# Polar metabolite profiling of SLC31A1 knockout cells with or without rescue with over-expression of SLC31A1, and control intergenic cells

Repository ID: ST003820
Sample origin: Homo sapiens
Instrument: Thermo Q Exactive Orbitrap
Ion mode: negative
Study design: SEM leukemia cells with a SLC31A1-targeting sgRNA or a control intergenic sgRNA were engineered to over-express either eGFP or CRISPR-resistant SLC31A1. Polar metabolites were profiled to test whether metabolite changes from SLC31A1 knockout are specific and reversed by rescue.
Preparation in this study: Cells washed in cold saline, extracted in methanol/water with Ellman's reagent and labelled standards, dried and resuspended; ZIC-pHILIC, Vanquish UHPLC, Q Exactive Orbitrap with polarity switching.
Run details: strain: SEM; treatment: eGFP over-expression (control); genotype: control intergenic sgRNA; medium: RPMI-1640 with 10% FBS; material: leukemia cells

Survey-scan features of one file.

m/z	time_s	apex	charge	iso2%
153.990	607	4.0e5	-	-
280.987	607	3.9e5	-	-
259.057	607	3.9e5	-	-
503.104	607	3.6e5	-	-
212.962	607	3.2e5	-	-
271.932	607	3.2e5	-	-
274.970	607	3.2e5	-	-
124.982	607	3.2e5	-	-
159.951	607	3.1e5	-	-
222.034	607	3.1e5	-	-
160.895	607	2.9e5	-	-
175.018	607	2.8e5	-	-
683.055	607	2.8e5	1	-
252.988	609	1.7e6	-	-
466.002	609	5.5e5	-	-
154.014	609	4.9e5	-	-
447.991	609	4.2e5	-	-
212.020	609	4.1e5	-	-
294.944	609	4.0e5	-	-
116.951	609	3.8e5	-	-
82.979	609	3.1e5	-	-
216.992	609	2.7e5	-	-
607.020	610	3.0e5	-	-
286.895	610	2.4e6	-	-
182.898	610	9.4e5	-	-
322.849	610	9.3e5	1	-
184.938	610	6.9e5	-	-
346.862	610	4.0e5	-	-
144.030	610	3.3e5	-	-
244.938	610	3.2e5	-	-
194.879	610	3.0e5	-	-
282.890	612	1.6e6	-	-
178.905	612	1.8e6	-	-
236.929	612	1.3e6	-	-
98.025	612	9.2e5	-	-
163.889	612	7.0e5	-	-
280.943	612	6.0e5	1	-
277.959	612	5.6e5	-	-
223.923	612	4.0e5	-	-
182.904	612	3.9e5	-	-
